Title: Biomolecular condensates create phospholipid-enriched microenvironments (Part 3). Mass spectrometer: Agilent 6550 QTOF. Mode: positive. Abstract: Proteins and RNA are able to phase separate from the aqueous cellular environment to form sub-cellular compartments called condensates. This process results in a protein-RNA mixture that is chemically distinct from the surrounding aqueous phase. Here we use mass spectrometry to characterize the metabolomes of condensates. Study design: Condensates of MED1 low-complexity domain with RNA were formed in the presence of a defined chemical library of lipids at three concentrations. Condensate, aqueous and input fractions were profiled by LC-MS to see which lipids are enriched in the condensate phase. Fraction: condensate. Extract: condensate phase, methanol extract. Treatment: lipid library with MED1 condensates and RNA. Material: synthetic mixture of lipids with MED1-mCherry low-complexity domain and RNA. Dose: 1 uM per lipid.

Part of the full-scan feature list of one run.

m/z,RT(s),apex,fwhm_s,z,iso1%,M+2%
123.082,555,9.6e3,19,-,-,-
238.224,555,9.2e3,19,-,-,-
287.229,555,9.0e3,11,-,-,-
376.212,555,8.6e3,19,-,-,-
275.164,555,8.5e3,20,-,-,-
229.179,555,8.4e3,19,-,-,-
474.269,555,7.9e3,19,-,-,-
267.229,555,7.8e3,18,-,-,-
261.142,555,6.7e3,8,-,-,-
192.101,555,6.0e3,17,-,-,-
365.242,555,5.7e3,17,-,-,-
247.130,555,5.6e3,18,-,-,-
202.143,555,5.6e3,18,-,-,-
291.195,555,5.2e3,4,-,-,-
531.489,556,4.3e4,12,1,38,-
545.504,556,2.5e4,11,-,-,-
332.184,556,1.9e4,22,-,-,-
335.232,556,1.6e4,21,-,-,-
262.105,556,1.2e4,12,-,-,-
332.109,556,1.1e4,8,-,-,-
359.184,556,9.3e3,19,-,-,-
250.144,556,8.5e3,12,-,-,-
264.196,556,8.1e3,19,-,-,-
281.138,556,8.0e3,19,-,-,-
292.274,556,6.7e3,6,-,-,-
533.503,557,2.2e4,9,-,-,-
262.180,557,1.5e4,16,-,-,-
291.267,558,2.9e4,30,-,-,-
565.458,558,1.3e4,7,-,-,-
517.473,560,4.3e4,12,-,-,-
505.472,561,2.9e4,9,-,-,-
354.012,562,2.5e4,5,-,-,-
838.408,565,4.7e4,7,-,-,-
1019.631,565,3.8e4,4,-,-,-
655.124,569,2.2e4,4,-,-,-
326.378,575,4.2e4,10,-,-,-
370.368,578,4.3e4,11,-,-,-
312.326,580,2.6e4,11,-,-,-
312.190,581,2.6e4,45,-,-,-
323.135,583,3.3e4,46,-,-,-
326.204,584,3.0e4,50,-,-,-
302.197,584,2.5e4,44,-,-,-
209.118,584,2.4e4,42,-,-,-
284.295,585,3.0e4,10,-,-,-
238.116,585,2.2e4,35,-,-,-
226.152,586,3.0e4,45,-,-,-
208.119,586,2.9e4,8,-,-,-
314.305,587,4.7e4,9,-,-,-
478.322,589,2.5e4,10,-,-,-
130.049,589,1.3e4,6,-,-,-
159.076,590,3.9e4,14,-,-,-
421.342,590,1.4e4,5,-,-,-
246.108,591,3.2e4,11,-,-,-
350.167,591,2.9e4,8,-,-,-
296.206,591,2.0e4,10,-,-,-
247.093,592,3.0e4,13,-,-,-
370.091,592,2.9e4,12,-,-,-
258.279,593,3.7e4,12,-,-,-
244.206,593,3.3e4,15,-,-,-
186.087,593,2.5e4,9,-,-,-
305.298,593,1.9e4,6,-,-,-
575.320,594,1.6e4,4,-,-,-
197.153,594,1.1e4,7,-,-,-
286.274,595,2.2e4,7,-,-,-
498.346,595,2.0e4,8,-,-,-
637.134,596,2.0e4,8,-,-,-
345.037,597,4.7e4,9,-,-,-
191.103,598,3.4e4,28,-,-,-
368.425,598,2.1e4,8,-,-,-
244.263,598,1.7e4,4,-,-,-
346.021,599,4.0e4,10,-,-,-
169.097,599,2.8e4,11,-,-,-
254.175,599,1.6e4,6,-,-,-
400.378,600,4.2e4,11,-,-,-
228.232,600,2.1e4,10,-,-,-
219.138,600,1.9e4,36,-,-,-
186.221,601,2.0e4,7,-,-,-
473.265,601,1.5e4,22,-,-,-
260.165,601,1.5e4,28,-,-,-
124.086,602,4.5e4,38,-,-,-
262.180,602,3.7e4,12,-,-,-
138.091,602,2.5e4,38,-,-,-
237.221,602,2.4e4,42,-,-,-
224.128,602,1.4e4,30,-,-,-
214.180,603,3.4e4,11,-,-,-
222.115,603,2.4e4,37,-,-,-
398.363,603,1.9e4,6,-,-,-
137.096,604,2.4e4,9,-,-,-
226.179,605,2.3e4,10,-,-,-
372.347,606,3.5e4,10,-,-,-
185.056,606,3.1e4,9,-,-,-
122.081,606,1.5e4,10,-,-,-
371.048,607,3.5e4,9,-,-,-
242.284,607,2.5e4,11,-,-,-
291.129,607,2.0e4,8,-,-,-
149.023,607,1.4e4,10,-,-,-
219.099,608,1.5e4,9,-,-,-
209.192,608,1.2e4,7,-,-,-
319.167,609,1.3e4,6,-,-,-
257.933,610,2.2e4,17,-,-,-
